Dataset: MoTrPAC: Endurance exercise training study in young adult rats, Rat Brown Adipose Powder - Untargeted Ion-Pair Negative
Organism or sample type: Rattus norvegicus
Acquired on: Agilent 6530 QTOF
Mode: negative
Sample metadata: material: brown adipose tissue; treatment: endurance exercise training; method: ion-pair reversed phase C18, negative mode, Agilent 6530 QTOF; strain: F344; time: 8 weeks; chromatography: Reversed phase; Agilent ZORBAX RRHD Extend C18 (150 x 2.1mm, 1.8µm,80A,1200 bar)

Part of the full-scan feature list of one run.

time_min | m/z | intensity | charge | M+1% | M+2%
2.23 | 448.193 | 3.7e3 | - | - | -
2.23 | 467.047 | 3.6e3 | - | - | -
2.23 | 639.298 | 3.5e3 | - | - | -
2.23 | 618.218 | 2.7e3 | - | - | -
2.23 | 316.171 | 2.7e3 | - | - | -
2.23 | 689.282 | 2.4e3 | - | - | -
2.23 | 548.155 | 2.4e3 | - | - | -
2.24 | 356.029 | 5.2e3 | - | - | -
2.24 | 398.062 | 2.8e3 | - | - | -
2.24 | 380.091 | 2.7e3 | - | - | -
2.24 | 549.047 | 2.6e3 | 1 | 56 | -
2.24 | 386.107 | 2.4e3 | - | - | -
2.26 | 325.041 | 5.4e3 | - | - | -
2.29 | 539.004 | 4.4e3 | - | - | -
2.29 | 326.989 | 3.8e3 | - | - | -
2.29 | 462.094 | 2.8e3 | - | - | -
2.31 | 548.038 | 3.3e3 | - | - | -
2.31 | 616.091 | 3.2e3 | - | - | -
2.31 | 424.138 | 3.1e3 | - | - | -
2.31 | 476.964 | 3.0e3 | - | - | -
2.31 | 492.941 | 2.9e3 | - | - | -
2.31 | 621.012 | 2.5e3 | - | - | -
2.31 | 434.950 | 2.5e3 | - | - | -
2.33 | 236.003 | 3.7e3 | - | - | -
2.33 | 345.991 | 3.3e3 | - | - | -
2.33 | 394.072 | 3.2e3 | - | - | -
2.33 | 710.052 | 3.1e3 | - | - | -
2.33 | 554.056 | 2.9e3 | - | - | -
2.33 | 566.010 | 2.5e3 | - | - | -
2.33 | 687.164 | 2.5e3 | - | - | -
2.34 | 376.098 | 9.8e3 | - | - | -
2.34 | 611.176 | 3.7e3 | - | - | -
2.36 | 312.069 | 3.3e3 | - | - | -
2.36 | 625.131 | 3.2e3 | - | - | -
2.36 | 549.149 | 2.4e3 | - | - | -
2.38 | 541.129 | 1.0e4 | 1 | 23 | -
2.38 | 694.206 | 5.4e3 | 1 | 38 | -
2.38 | 588.211 | 4.1e3 | - | - | -
2.38 | 688.185 | 4.0e3 | - | - | -
2.38 | 753.326 | 3.6e3 | - | - | -
2.38 | 696.275 | 3.5e3 | - | - | -
2.38 | 670.214 | 3.1e3 | - | - | -
2.38 | 682.254 | 3.1e3 | - | - | -
2.38 | 293.090 | 2.8e3 | - | - | -
2.38 | 723.222 | 2.7e3 | - | - | -
2.38 | 700.224 | 2.7e3 | - | - | -
2.39 | 448.195 | 1.2e4 | 1 | 27 | 43
2.39 | 136.107 | 1.2e4 | - | - | -
2.39 | 536.218 | 9.5e3 | 1 | 27 | 35
2.39 | 607.291 | 9.4e3 | - | - | -
2.39 | 665.303 | 9.4e3 | 1 | 33 | -
2.39 | 601.270 | 8.9e3 | 1 | 28 | 41
2.39 | 595.338 | 8.6e3 | - | - | -
2.39 | 671.323 | 8.5e3 | - | - | -
2.39 | 371.188 | 7.8e3 | - | - | -
2.39 | 215.064 | 7.5e3 | - | - | -
2.39 | 277.084 | 7.2e3 | - | - | -
2.39 | 683.275 | 7.2e3 | 1 | 42 | 51
2.39 | 383.142 | 7.1e3 | 1 | 35 | -
2.39 | 524.265 | 7.0e3 | - | - | -
2.39 | 736.377 | 6.5e3 | 1 | 37 | -
2.39 | 742.396 | 6.4e3 | - | - | -
2.39 | 588.113 | 5.8e3 | 1 | 49 | 52
2.39 | 570.142 | 5.7e3 | - | - | -
2.39 | 576.159 | 5.7e3 | 1 | 36 | -
2.39 | 368.076 | 5.5e3 | - | - | -
2.39 | 754.346 | 5.2e3 | - | - | -
2.39 | 760.368 | 5.1e3 | - | - | -
2.39 | 517.040 | 4.7e3 | 1 | 43 | -
2.39 | 549.215 | 4.6e3 | - | - | -
2.39 | 765.278 | 4.4e3 | - | - | -
2.39 | 517.138 | 4.0e3 | - | - | -
2.39 | 677.341 | 3.9e3 | - | - | -
2.39 | 748.415 | 3.7e3 | - | - | -
2.39 | 606.273 | 3.6e3 | - | - | -
2.39 | 609.290 | 3.5e3 | - | - | -
2.39 | 836.353 | 3.4e3 | - | - | -
2.39 | 613.311 | 3.4e3 | - | - | -
2.39 | 317.101 | 3.2e3 | - | - | -
2.39 | 601.357 | 3.1e3 | - | - | -
2.39 | 741.192 | 3.1e3 | - | - | -
2.39 | 448.281 | 3.0e3 | - | - | -
2.39 | 691.293 | 3.0e3 | - | - | -
2.39 | 659.284 | 2.9e3 | - | - | -
2.39 | 714.246 | 2.9e3 | - | - | -
2.39 | 741.286 | 2.7e3 | - | - | -
2.39 | 381.138 | 2.6e3 | - | - | -
2.39 | 492.093 | 2.6e3 | - | - | -
2.39 | 747.207 | 2.6e3 | - | - | -
2.39 | 542.238 | 2.5e3 | - | - | -
2.39 | 490.096 | 2.4e3 | - | - | -
2.39 | 752.216 | 2.4e3 | - | - | -
2.39 | 907.423 | 2.3e3 | - | - | -
2.39 | 652.149 | 2.3e3 | - | - | -
2.41 | 530.198 | 1.2e4 | 1 | 29 | 45
2.41 | 306.050 | 1.2e4 | 1 | 18 | 38
2.41 | 594.230 | 1.1e4 | 1 | 27 | -
2.41 | 454.215 | 9.8e3 | 1 | 28 | 36
2.41 | 423.083 | 8.7e3 | 1 | 32 | -
2.41 | 612.201 | 8.7e3 | 1 | 32 | 41
2.41 | 600.249 | 8.6e3 | - | - | -
2.41 | 270.005 | 8.2e3 | 1 | 27 | -
2.41 | 100.933 | 7.7e3 | - | - | -
2.41 | 310.150 | 7.5e3 | - | - | -
2.41 | 118.928 | 6.3e3 | - | - | -
2.41 | 115.921 | 6.2e3 | - | - | -
2.41 | 465.145 | 6.0e3 | - | - | -
2.41 | 618.221 | 5.0e3 | - | - | -
2.41 | 561.169 | 4.9e3 | - | - | -
2.41 | 747.307 | 4.7e3 | 1 | 53 | -
2.41 | 295.204 | 4.6e3 | - | - | -
2.41 | 606.180 | 4.5e3 | - | - | -
2.41 | 435.037 | 4.5e3 | - | - | -
2.41 | 430.078 | 4.4e3 | - | - | -
2.41 | 594.135 | 4.1e3 | - | - | -
2.41 | 818.380 | 3.8e3 | - | - | -
2.41 | 288.180 | 3.7e3 | - | - | -
2.41 | 824.398 | 3.6e3 | - | - | -
2.41 | 505.086 | 3.6e3 | - | - | -
2.41 | 842.372 | 3.5e3 | - | - | -
2.41 | 582.177 | 3.3e3 | - | - | -
2.41 | 620.218 | 3.2e3 | - | - | -
2.41 | 677.251 | 3.2e3 | - | - | -
2.41 | 435.239 | 3.2e3 | - | - | -
2.41 | 771.297 | 2.9e3 | - | - | -
2.41 | 759.258 | 2.9e3 | - | - | -
2.41 | 558.162 | 2.8e3 | - | - | -
2.41 | 563.166 | 2.8e3 | - | - | -
2.41 | 729.238 | 2.8e3 | - | - | -
2.41 | 702.293 | 2.7e3 | - | - | -
2.41 | 895.472 | 2.7e3 | - | - | -
2.41 | 567.189 | 2.6e3 | - | - | -
2.41 | 379.171 | 2.6e3 | - | - | -
2.41 | 380.128 | 2.6e3 | - | - | -
2.41 | 432.032 | 2.6e3 | - | - | -
2.41 | 615.205 | 2.6e3 | - | - | -
2.41 | 534.212 | 2.6e3 | - | - | -
2.41 | 767.277 | 2.6e3 | - | - | -
2.41 | 588.315 | 2.3e3 | - | - | -
2.43 | 417.065 | 8.3e3 | - | - | -
2.43 | 218.110 | 6.6e3 | - | - | -
2.43 | 246.028 | 5.8e3 | - | - | -
2.43 | 446.066 | 5.5e3 | - | - | -
2.43 | 453.193 | 5.4e3 | - | - | -
2.43 | 547.148 | 4.9e3 | - | - | -
2.43 | 535.110 | 4.7e3 | - | - | -
2.43 | 689.295 | 4.5e3 | - | - | -
2.43 | 402.159 | 3.9e3 | - | - | -
2.43 | 303.045 | 3.7e3 | - | - | -
2.43 | 179.056 | 3.6e3 | - | - | -
2.43 | 776.209 | 3.0e3 | - | - | -
2.43 | 696.207 | 3.0e3 | 1 | 61 | -
2.43 | 770.189 | 2.9e3 | - | - | -
2.43 | 131.915 | 2.9e3 | - | - | -
2.43 | 456.121 | 2.9e3 | - | - | -
2.43 | 375.118 | 2.8e3 | - | - | -
2.43 | 279.040 | 2.6e3 | - | - | -
2.43 | 467.141 | 2.6e3 | - | - | -
2.43 | 537.107 | 2.5e3 | - | - | -
2.43 | 385.048 | 2.5e3 | - | - | -
2.43 | 555.235 | 2.4e3 | - | - | -
2.43 | 635.088 | 2.4e3 | - | - | -
2.44 | 114.934 | 9.1e3 | - | - | -
2.44 | 529.176 | 6.7e3 | - | - | -
2.44 | 623.133 | 6.5e3 | - | - | -
2.44 | 499.068 | 5.4e3 | 1 | 33 | -
2.44 | 676.234 | 4.6e3 | - | - | -
2.44 | 303.942 | 4.1e3 | - | - | -
2.44 | 543.127 | 4.0e3 | - | - | -
2.44 | 599.142 | 4.0e3 | - | - | -
2.44 | 523.058 | 3.8e3 | - | - | -
2.44 | 200.056 | 3.2e3 | - | - | -
2.44 | 625.201 | 2.9e3 | - | - | -
2.44 | 521.052 | 2.9e3 | - | - | -
2.44 | 643.174 | 2.9e3 | - | - | -
2.44 | 565.147 | 2.9e3 | - | - | -
2.44 | 538.120 | 2.8e3 | - | - | -
2.44 | 631.219 | 2.8e3 | - | - | -
2.44 | 629.153 | 2.7e3 | - | - | -
2.44 | 352.009 | 2.5e3 | - | - | -
2.44 | 487.090 | 2.4e3 | - | - | -
2.44 | 706.152 | 2.4e3 | - | - | -
2.46 | 132.924 | 1.1e4 | - | - | -
2.46 | 470.056 | 1.0e4 | - | - | -
2.46 | 605.159 | 6.1e3 | - | - | -
2.46 | 617.113 | 6.0e3 | 1 | 27 | 44
2.46 | 546.041 | 6.0e3 | 1 | 37 | -
2.46 | 478.142 | 5.4e3 | - | - | -
2.46 | 110.025 | 5.4e3 | - | - | -
2.46 | 390.050 | 5.0e3 | - | - | -
2.46 | 464.037 | 4.9e3 | - | - | -
2.46 | 472.053 | 4.9e3 | - | - | -
2.46 | 472.126 | 4.2e3 | - | - | -
2.46 | 699.116 | 3.3e3 | - | - | -
2.46 | 512.080 | 3.1e3 | - | - | -
2.46 | 705.136 | 3.0e3 | - | - | -
2.46 | 681.143 | 2.7e3 | - | - | -
2.46 | 647.165 | 2.5e3 | - | - | -
2.48 | 452.083 | 1.2e4 | - | - | -
2.48 | 534.085 | 8.0e3 | - | - | -
